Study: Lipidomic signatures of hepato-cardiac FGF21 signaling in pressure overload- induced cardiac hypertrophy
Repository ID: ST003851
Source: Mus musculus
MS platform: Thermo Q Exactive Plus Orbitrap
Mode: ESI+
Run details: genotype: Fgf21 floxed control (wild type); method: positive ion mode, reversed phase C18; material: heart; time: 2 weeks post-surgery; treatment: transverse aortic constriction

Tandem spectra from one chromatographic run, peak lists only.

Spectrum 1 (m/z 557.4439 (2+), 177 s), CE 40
112.028 (14%)
131.001 (13%)
149.012 (13%)
223.048 (9%)
245.158 (8%)
323.225 (8%)
341.237 (26%)
359.246 (8%)
378.288 (100%)
378.790 (23%)

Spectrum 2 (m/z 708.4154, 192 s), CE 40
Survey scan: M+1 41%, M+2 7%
88.113 (100%)

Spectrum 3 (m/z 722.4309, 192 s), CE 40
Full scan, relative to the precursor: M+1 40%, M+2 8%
60.082 (8%)
85.102 (4%)
102.128 (100%)

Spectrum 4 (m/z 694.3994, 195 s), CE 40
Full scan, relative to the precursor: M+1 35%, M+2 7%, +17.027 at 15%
57.071 (3%)
74.097 (100%)

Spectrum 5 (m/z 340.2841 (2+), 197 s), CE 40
57.071 (10%)
58.066 (70%)
81.070 (27%)
84.081 (11%)
102.092 (19%)
123.117 (26%)
140.143 (8%)
258.169 (28%)
283.262 (36%)
340.284 (100%)

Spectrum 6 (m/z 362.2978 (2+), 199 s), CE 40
57.071 (7%)
62.061 (12%)
81.070 (26%)
84.081 (15%)
102.092 (96%)
123.117 (34%)
283.262 (33%)
302.195 (14%)
340.320 (26%)
362.297 (100%)

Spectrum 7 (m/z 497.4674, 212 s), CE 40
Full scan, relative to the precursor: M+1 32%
88.113 (100%)

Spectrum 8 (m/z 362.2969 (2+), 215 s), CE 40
57.071 (19%)
58.066 (16%)
81.070 (21%)
102.092 (29%)
123.117 (25%)
202.107 (29%)
283.262 (37%)
312.252 (43%)
340.320 (28%)
362.297 (100%)

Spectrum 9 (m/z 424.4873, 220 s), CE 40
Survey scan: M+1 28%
57.071 (6%)
71.086 (3%)
88.112 (7%)
89.060 (4%)
228.268 (5%)
233.015 (2%)
239.149 (7%)
309.157 (2%)
327.220 (2%)
424.486 (100%)

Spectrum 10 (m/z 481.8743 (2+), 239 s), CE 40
81.070 (22%)
84.081 (19%)
102.092 (25%)
123.117 (21%)
140.143 (13%)
145.049 (13%)
202.107 (21%)
283.262 (25%)
340.320 (25%)
481.872 (100%)

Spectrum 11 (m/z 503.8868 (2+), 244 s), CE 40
81.070 (20%)
84.081 (22%)
102.092 (100%)
123.117 (21%)
202.107 (17%)
283.263 (25%)
340.320 (32%)
503.885 (89%)
585.373 (11%)
823.600 (9%)

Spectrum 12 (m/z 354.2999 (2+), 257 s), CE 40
58.066 (58%)
81.070 (21%)
84.081 (12%)
102.092 (14%)
103.076 (22%)
123.117 (28%)
258.169 (24%)
311.293 (27%)
354.299 (100%)
368.351 (16%)

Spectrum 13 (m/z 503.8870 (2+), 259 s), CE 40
81.070 (18%)
84.081 (23%)
102.092 (24%)
123.117 (18%)
145.049 (9%)
184.169 (8%)
202.107 (18%)
283.262 (22%)
340.320 (23%)
503.885 (100%)

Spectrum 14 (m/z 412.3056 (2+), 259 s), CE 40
81.070 (25%)
84.081 (15%)
99.045 (9%)
102.092 (30%)
123.117 (32%)
145.049 (32%)
202.107 (56%)
283.262 (30%)
340.320 (31%)
412.305 (100%)

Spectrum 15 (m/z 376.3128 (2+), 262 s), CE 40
57.071 (6%)
62.061 (10%)
81.070 (24%)
84.081 (17%)
102.092 (100%)
123.117 (32%)
302.196 (11%)
311.294 (26%)
368.352 (22%)
376.313 (84%)

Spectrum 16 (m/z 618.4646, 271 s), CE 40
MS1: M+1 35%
63.249 (4%)
68.482 (8%)
68.485 (5%)
69.107 (4%)
88.113 (100%)
93.056 (4%)
96.433 (4%)
96.587 (8%)
155.419 (4%)
288.671 (4%)

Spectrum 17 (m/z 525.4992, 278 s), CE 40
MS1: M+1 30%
88.113 (100%)

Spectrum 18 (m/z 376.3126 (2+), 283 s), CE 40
57.071 (19%)
81.070 (26%)
102.092 (27%)
123.117 (25%)
145.049 (16%)
202.107 (30%)
311.294 (41%)
326.268 (39%)
368.351 (28%)
376.312 (100%)

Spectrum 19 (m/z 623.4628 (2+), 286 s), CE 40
91.055 (63%)
95.086 (58%)
102.092 (61%)
105.070 (43%)
123.117 (100%)
140.143 (60%)
145.049 (57%)
202.107 (95%)
283.263 (80%)
340.318 (76%)

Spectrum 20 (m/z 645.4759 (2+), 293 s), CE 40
102.092 (63%)
123.117 (15%)
128.107 (5%)
202.107 (10%)
283.262 (18%)
284.185 (5%)
285.181 (5%)
340.320 (21%)
645.476 (100%)
1106.767 (5%)

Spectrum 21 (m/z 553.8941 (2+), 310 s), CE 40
81.070 (19%)
84.081 (21%)
99.044 (11%)
102.092 (29%)
123.117 (24%)
145.049 (39%)
202.107 (67%)
283.262 (29%)
340.320 (30%)
553.893 (100%)

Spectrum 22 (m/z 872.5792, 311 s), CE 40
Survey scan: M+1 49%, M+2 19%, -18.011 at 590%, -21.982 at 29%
71.074 (4%)
86.097 (33%)
98.985 (4%)
125.000 (22%)
184.073 (100%)
872.580 (3%)

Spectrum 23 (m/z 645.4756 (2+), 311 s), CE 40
102.092 (21%)
123.117 (15%)
145.049 (8%)
184.169 (9%)
202.107 (16%)
283.262 (24%)
285.181 (6%)
340.320 (24%)
494.878 (7%)
645.475 (100%)

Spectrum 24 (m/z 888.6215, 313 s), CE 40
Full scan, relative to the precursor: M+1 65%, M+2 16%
71.074 (4%)
86.097 (31%)
98.984 (4%)
125.000 (19%)
184.073 (100%)
830.567 (11%)

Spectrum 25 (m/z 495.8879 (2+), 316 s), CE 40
81.070 (17%)
84.081 (16%)
102.092 (19%)
123.117 (20%)
140.143 (10%)
202.107 (22%)
311.293 (18%)
368.351 (23%)
495.888 (100%)
541.344 (9%)

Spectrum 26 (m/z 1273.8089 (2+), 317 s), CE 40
184.073 (100%)
198.088 (14%)
502.328 (40%)
503.331 (13%)
550.328 (72%)
551.332 (30%)
1134.183 (14%)
1134.700 (22%)
1998.299 (20%)
1999.285 (17%)

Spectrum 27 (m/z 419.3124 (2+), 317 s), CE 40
81.070 (33%)
84.081 (18%)
102.092 (31%)
123.117 (31%)
149.023 (18%)
159.065 (27%)
216.123 (52%)
283.261 (37%)
340.320 (32%)
419.313 (100%)

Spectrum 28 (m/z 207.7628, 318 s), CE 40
112.126 (76%)
149.060 (100%)

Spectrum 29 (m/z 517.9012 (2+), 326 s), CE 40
81.070 (20%)
84.081 (24%)
102.092 (96%)
123.117 (20%)
202.107 (18%)
311.293 (23%)
368.351 (28%)
517.901 (100%)
585.375 (9%)
851.628 (10%)

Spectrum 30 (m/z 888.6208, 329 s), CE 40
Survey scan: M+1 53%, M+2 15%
71.074 (4%)
86.097 (32%)
98.984 (3%)
125.000 (20%)
184.073 (100%)
830.566 (12%)

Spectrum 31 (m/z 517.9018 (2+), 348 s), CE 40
81.070 (20%)
84.081 (30%)
102.092 (28%)
123.117 (23%)
145.049 (11%)
202.107 (24%)
311.294 (27%)
368.351 (26%)
517.901 (100%)
585.371 (8%)

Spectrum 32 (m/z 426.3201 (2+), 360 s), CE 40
81.070 (31%)
84.081 (22%)
102.092 (35%)
123.117 (30%)
145.049 (30%)
202.107 (48%)
311.293 (44%)
326.268 (100%)
326.771 (29%)
426.320 (36%)

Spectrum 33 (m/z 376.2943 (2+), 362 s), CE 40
73.029 (39%)
81.070 (31%)
84.081 (18%)
102.091 (25%)
123.117 (43%)
130.086 (91%)
283.263 (41%)
340.320 (40%)
376.294 (100%)
540.423 (15%)

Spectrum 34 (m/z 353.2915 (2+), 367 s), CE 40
58.066 (15%)
81.070 (11%)
84.081 (12%)
102.092 (15%)
123.117 (12%)
145.049 (20%)
202.107 (37%)
283.262 (21%)
312.253 (100%)
312.754 (19%)

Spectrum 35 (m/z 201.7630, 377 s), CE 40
50.938 (79%)
61.056 (75%)
62.051 (86%)
86.097 (100%)

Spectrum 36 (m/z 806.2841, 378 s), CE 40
60.082 (5%)
71.074 (4%)
86.097 (26%)
98.985 (3%)
125.000 (19%)
184.073 (100%)

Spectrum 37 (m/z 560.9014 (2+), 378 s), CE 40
81.070 (24%)
84.081 (32%)
102.092 (36%)
123.117 (26%)
159.065 (18%)
202.107 (19%)
216.123 (35%)
283.262 (33%)
340.321 (30%)
560.902 (100%)

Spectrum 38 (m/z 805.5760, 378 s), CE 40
57.013 (69%)
184.072 (91%)
200.795 (80%)
220.898 (73%)
294.880 (100%)
329.380 (70%)
499.373 (76%)

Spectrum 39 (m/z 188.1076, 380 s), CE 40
78.659 (80%)
91.262 (99%)
120.244 (88%)
185.094 (100%)

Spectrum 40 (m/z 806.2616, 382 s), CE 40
60.082 (5%)
86.097 (24%)
98.985 (3%)
125.000 (17%)
184.073 (100%)

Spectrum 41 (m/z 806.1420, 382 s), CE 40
60.082 (4%)
71.074 (3%)
86.097 (25%)
125.000 (16%)
184.073 (100%)

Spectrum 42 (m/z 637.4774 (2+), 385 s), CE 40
102.092 (17%)
123.117 (20%)
140.143 (11%)
145.050 (13%)
202.107 (25%)
311.295 (15%)
312.714 (7%)
368.351 (20%)
495.337 (10%)
637.476 (100%)

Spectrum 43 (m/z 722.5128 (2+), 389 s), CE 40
105.070 (18%)
119.085 (14%)
121.101 (8%)
125.000 (10%)
184.073 (47%)
203.179 (10%)
264.269 (11%)
361.273 (100%)
362.244 (46%)
581.492 (15%)

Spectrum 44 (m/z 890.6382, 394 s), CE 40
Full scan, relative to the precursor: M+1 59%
71.073 (3%)
86.097 (29%)
98.984 (4%)
125.000 (18%)
184.073 (100%)
832.580 (13%)

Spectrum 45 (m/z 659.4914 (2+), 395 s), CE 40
102.092 (70%)
123.117 (14%)
128.107 (4%)
145.049 (6%)
202.107 (14%)
311.294 (17%)
368.351 (24%)
659.491 (100%)
868.547 (5%)
1134.800 (5%)

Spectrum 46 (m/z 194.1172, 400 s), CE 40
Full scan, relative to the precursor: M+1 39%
58.066 (27%)
107.049 (18%)
117.154 (3%)
135.044 (79%)
148.112 (4%)
152.070 (4%)
171.942 (3%)
176.106 (3%)
194.117 (100%)

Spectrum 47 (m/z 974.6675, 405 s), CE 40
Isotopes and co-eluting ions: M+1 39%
88.113 (100%)
627.536 (4%)

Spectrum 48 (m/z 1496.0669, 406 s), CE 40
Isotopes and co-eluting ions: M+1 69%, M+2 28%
125.000 (21%)
184.073 (100%)
732.554 (40%)

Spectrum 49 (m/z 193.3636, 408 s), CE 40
56.078 (71%)
56.920 (69%)
107.960 (100%)
153.909 (85%)

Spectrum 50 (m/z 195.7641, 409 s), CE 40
63.490 (85%)
68.690 (75%)
70.425 (100%)
134.166 (82%)
136.076 (88%)

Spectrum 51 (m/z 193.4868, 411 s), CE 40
62.518 (75%)
63.253 (74%)
64.160 (79%)
74.960 (66%)
91.055 (83%)
135.044 (100%)

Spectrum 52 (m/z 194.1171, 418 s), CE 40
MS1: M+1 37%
58.066 (23%)
69.904 (6%)
107.050 (16%)
135.044 (86%)
194.117 (100%)

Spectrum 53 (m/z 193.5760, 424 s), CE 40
53.008 (24%)
60.353 (29%)
135.044 (100%)
162.688 (32%)

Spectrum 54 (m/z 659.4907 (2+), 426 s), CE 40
102.092 (24%)
123.116 (15%)
145.049 (12%)
184.170 (7%)
202.107 (24%)
311.293 (20%)
313.273 (7%)
324.215 (5%)
368.351 (20%)
659.492 (100%)

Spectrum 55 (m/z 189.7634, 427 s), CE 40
57.863 (94%)
61.190 (98%)
74.057 (90%)
88.365 (81%)
95.792 (90%)
122.084 (98%)
169.109 (100%)
177.260 (94%)

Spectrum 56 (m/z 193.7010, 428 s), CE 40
56.425 (19%)
58.066 (37%)
135.043 (100%)

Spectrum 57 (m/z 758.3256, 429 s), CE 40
60.082 (5%)
71.074 (3%)
86.097 (25%)
98.984 (3%)
125.000 (18%)
184.073 (100%)

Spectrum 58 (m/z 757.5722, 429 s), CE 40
103.877 (32%)
124.904 (29%)
172.053 (34%)
184.073 (100%)
190.092 (34%)
232.914 (32%)
277.928 (33%)
287.086 (34%)
513.464 (33%)
718.243 (38%)

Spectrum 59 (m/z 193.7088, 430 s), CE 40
58.066 (16%)
103.057 (13%)
107.049 (20%)
135.044 (100%)
168.955 (15%)

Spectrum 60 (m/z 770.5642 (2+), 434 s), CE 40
125.000 (18%)
184.073 (100%)
601.511 (4%)
770.574 (17%)

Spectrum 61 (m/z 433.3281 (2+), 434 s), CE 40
81.070 (31%)
102.092 (40%)
123.117 (41%)
202.107 (22%)
216.123 (46%)
311.292 (53%)
326.268 (84%)
326.771 (20%)
368.353 (28%)
433.329 (100%)

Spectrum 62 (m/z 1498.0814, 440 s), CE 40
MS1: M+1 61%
125.000 (22%)
184.073 (100%)
758.568 (42%)

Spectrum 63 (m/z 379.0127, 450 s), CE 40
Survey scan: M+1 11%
55.651 (92%)
64.078 (95%)
72.390 (82%)
81.514 (87%)
81.767 (100%)
129.329 (89%)
146.397 (97%)

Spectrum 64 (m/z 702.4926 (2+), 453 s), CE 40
102.092 (22%)
123.117 (16%)
125.000 (14%)
145.050 (13%)
184.073 (100%)
202.107 (30%)
216.122 (18%)
283.263 (17%)
340.320 (27%)
702.492 (41%)

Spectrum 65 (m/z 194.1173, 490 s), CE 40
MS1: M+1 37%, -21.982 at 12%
58.066 (17%)
107.049 (15%)
135.044 (76%)
148.111 (4%)
149.059 (5%)
152.070 (4%)
176.107 (3%)
194.117 (100%)

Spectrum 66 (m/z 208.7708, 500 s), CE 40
68.384 (100%)
68.388 (34%)
68.393 (21%)
147.780 (22%)
156.823 (20%)

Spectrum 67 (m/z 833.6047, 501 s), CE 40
64.061 (33%)
96.589 (58%)
184.073 (100%)
453.738 (36%)

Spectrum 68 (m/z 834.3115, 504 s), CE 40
60.082 (5%)
71.074 (4%)
86.097 (27%)
98.985 (4%)
125.000 (20%)
184.073 (100%)

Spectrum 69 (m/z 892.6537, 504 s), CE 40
71.074 (3%)
86.097 (29%)
125.000 (20%)
184.073 (100%)
834.598 (11%)

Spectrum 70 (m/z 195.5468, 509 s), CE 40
56.016 (42%)
65.021 (40%)
89.060 (100%)
96.926 (61%)
117.034 (49%)

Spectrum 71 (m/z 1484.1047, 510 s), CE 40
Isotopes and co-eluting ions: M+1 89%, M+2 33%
125.000 (22%)
184.073 (100%)
734.569 (39%)

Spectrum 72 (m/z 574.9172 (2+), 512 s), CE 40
81.070 (35%)
84.081 (39%)
102.092 (44%)
123.117 (32%)
159.065 (23%)
202.107 (23%)
216.123 (38%)
311.292 (32%)
368.352 (30%)
574.918 (100%)

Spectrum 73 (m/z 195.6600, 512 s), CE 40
97.128 (79%)
136.076 (85%)
178.123 (100%)

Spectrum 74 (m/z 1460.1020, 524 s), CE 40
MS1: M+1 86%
125.000 (22%)
184.073 (100%)
760.584 (37%)

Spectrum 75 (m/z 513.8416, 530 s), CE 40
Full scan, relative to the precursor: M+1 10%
53.472 (45%)
68.791 (100%)
68.795 (90%)
79.529 (45%)
86.587 (47%)
196.670 (48%)
305.784 (55%)
318.790 (49%)
450.168 (50%)

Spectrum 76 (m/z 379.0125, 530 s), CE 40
70.000 (100%)
75.008 (76%)
111.974 (79%)
155.163 (85%)

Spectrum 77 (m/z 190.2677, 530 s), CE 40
121.099 (71%)
142.854 (100%)

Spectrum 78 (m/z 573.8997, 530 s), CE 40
89.060 (100%)
133.086 (73%)
447.236 (81%)
478.438 (76%)

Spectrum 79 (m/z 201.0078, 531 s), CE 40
86.097 (100%)
101.103 (45%)
128.144 (83%)
138.107 (49%)

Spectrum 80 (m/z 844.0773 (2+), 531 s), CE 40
123.117 (28%)
145.049 (28%)
159.064 (12%)
184.073 (45%)
202.107 (46%)
216.122 (26%)
283.262 (33%)
285.180 (10%)
340.319 (38%)
844.075 (100%)

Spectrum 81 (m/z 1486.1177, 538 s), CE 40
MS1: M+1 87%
125.000 (20%)
184.073 (100%)
760.584 (41%)

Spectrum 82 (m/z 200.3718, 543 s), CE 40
53.974 (58%)
69.952 (80%)
74.097 (100%)
97.047 (61%)

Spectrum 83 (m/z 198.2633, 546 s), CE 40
123.081 (100%)
136.932 (56%)
155.000 (55%)

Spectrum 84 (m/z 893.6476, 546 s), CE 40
91.055 (3%)
102.128 (100%)
651.534 (39%)

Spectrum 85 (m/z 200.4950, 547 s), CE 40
56.905 (66%)
74.097 (100%)
88.450 (63%)
137.608 (62%)
141.221 (71%)

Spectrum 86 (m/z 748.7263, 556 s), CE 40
60.082 (5%)
67.055 (5%)
79.055 (3%)
86.097 (28%)
91.055 (4%)
125.000 (19%)
184.073 (100%)
364.260 (4%)
385.272 (14%)
607.706 (12%)

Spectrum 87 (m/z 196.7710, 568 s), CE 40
89.942 (29%)
95.085 (36%)
137.096 (38%)
153.138 (100%)
166.952 (35%)
181.036 (31%)

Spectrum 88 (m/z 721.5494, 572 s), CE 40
55.055 (3%)
57.071 (4%)
59.061 (100%)
67.055 (4%)
69.071 (4%)
81.070 (3%)
95.086 (4%)
578.521 (7%)
579.524 (5%)
580.527 (26%)

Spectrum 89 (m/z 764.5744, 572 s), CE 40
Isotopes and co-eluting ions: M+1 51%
60.082 (9%)
102.128 (100%)

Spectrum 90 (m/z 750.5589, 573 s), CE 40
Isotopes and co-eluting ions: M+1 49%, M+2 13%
88.113 (100%)

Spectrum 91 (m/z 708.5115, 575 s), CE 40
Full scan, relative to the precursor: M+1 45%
57.071 (37%)
147.117 (4%)
251.046 (12%)
327.077 (99%)
383.140 (59%)
439.202 (100%)
495.264 (85%)
551.327 (34%)
607.390 (81%)
663.453 (77%)

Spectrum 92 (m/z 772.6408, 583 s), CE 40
57.071 (4%)
60.082 (5%)
67.055 (4%)
86.097 (30%)
98.985 (4%)
125.000 (22%)
184.073 (100%)
185.077 (11%)
343.311 (4%)
631.547 (14%)

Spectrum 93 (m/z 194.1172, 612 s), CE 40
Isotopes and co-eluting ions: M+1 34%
58.066 (28%)
107.050 (18%)
134.097 (4%)
135.044 (100%)
148.112 (8%)
149.059 (4%)
194.117 (98%)

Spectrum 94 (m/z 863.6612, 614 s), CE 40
60.082 (5%)
71.074 (4%)
86.097 (29%)
87.100 (3%)
88.113 (5%)
98.984 (4%)
125.000 (22%)
184.073 (100%)
185.076 (11%)
385.272 (5%)

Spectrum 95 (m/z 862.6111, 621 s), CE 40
60.082 (5%)
71.074 (3%)
86.097 (28%)
98.985 (4%)
125.000 (19%)
184.073 (100%)

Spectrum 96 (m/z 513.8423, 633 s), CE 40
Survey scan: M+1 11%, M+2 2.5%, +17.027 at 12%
88.113 (79%)
89.060 (58%)
102.128 (66%)
147.083 (49%)
195.935 (50%)
314.816 (54%)
318.790 (100%)
336.800 (66%)
360.411 (56%)
408.788 (64%)

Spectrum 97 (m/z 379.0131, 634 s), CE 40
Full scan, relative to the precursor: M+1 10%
80.086 (86%)
165.996 (100%)
217.112 (92%)
222.759 (82%)

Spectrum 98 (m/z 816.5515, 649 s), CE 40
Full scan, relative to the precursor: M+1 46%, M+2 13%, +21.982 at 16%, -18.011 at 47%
67.055 (25%)
86.097 (23%)
91.055 (28%)
95.086 (22%)
120.966 (97%)
164.008 (90%)
184.073 (64%)
675.530 (100%)
773.504 (60%)
816.547 (57%)

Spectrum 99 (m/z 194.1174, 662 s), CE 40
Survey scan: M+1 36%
58.066 (17%)
107.049 (12%)
133.065 (4%)
134.096 (3%)
135.044 (84%)
148.112 (3%)
152.070 (4%)
176.107 (4%)
194.117 (100%)

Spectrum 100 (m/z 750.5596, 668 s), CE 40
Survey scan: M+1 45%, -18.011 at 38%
88.113 (100%)

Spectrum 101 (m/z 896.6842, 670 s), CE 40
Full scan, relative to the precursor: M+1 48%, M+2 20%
86.097 (31%)
98.985 (3%)
125.000 (18%)
184.073 (100%)
838.629 (14%)

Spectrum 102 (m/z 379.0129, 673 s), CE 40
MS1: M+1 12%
60.387 (63%)
69.256 (100%)
89.167 (67%)
96.588 (71%)
103.219 (76%)
107.838 (64%)
131.593 (62%)
213.960 (76%)

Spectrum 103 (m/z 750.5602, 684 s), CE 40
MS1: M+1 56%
88.113 (100%)

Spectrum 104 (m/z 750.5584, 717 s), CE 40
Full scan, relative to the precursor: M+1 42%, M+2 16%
88.113 (100%)

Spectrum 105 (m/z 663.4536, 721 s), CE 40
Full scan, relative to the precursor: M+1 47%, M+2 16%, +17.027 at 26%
57.071 (48%)
91.054 (7%)
251.046 (16%)
327.077 (100%)
383.140 (86%)
439.201 (74%)
495.264 (65%)
551.327 (81%)
607.391 (67%)
663.446 (14%)

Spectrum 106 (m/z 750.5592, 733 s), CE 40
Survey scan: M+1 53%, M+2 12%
88.113 (100%)

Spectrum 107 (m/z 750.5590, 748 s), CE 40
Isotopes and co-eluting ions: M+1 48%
88.113 (100%)

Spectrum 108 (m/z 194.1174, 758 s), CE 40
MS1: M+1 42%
58.066 (22%)
107.049 (15%)
110.096 (3%)
133.064 (5%)
135.044 (86%)
148.112 (6%)
149.059 (4%)
152.070 (5%)
176.106 (6%)
194.117 (100%)

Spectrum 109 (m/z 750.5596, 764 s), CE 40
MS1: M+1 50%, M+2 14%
88.113 (100%)

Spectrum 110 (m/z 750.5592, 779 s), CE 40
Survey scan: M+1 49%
88.113 (100%)

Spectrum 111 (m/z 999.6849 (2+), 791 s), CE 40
145.049 (30%)
159.065 (12%)
202.107 (61%)
216.123 (28%)
285.180 (17%)
298.201 (12%)
311.294 (45%)
368.352 (56%)
751.533 (10%)
999.681 (100%)

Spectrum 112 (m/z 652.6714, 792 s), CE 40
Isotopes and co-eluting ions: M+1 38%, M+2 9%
88.113 (100%)

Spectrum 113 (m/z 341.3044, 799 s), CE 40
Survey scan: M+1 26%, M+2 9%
54.060 (12%)
57.071 (32%)
71.086 (14%)
81.070 (17%)
95.086 (35%)
341.302 (100%)

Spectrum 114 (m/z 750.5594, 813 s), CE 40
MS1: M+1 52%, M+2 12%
88.113 (100%)

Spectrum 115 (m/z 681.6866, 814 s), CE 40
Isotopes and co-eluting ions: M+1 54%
88.113 (100%)
264.268 (10%)
576.570 (3%)

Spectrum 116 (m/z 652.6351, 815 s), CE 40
59.061 (100%)
88.113 (43%)

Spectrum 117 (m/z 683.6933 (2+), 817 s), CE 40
96.581 (77%)
102.128 (90%)
359.030 (100%)
362.281 (75%)
429.090 (86%)
457.178 (63%)
900.161 (77%)
1108.790 (71%)
1136.228 (86%)
1174.577 (71%)

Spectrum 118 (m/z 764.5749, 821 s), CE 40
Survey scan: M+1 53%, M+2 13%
60.082 (9%)
102.128 (100%)
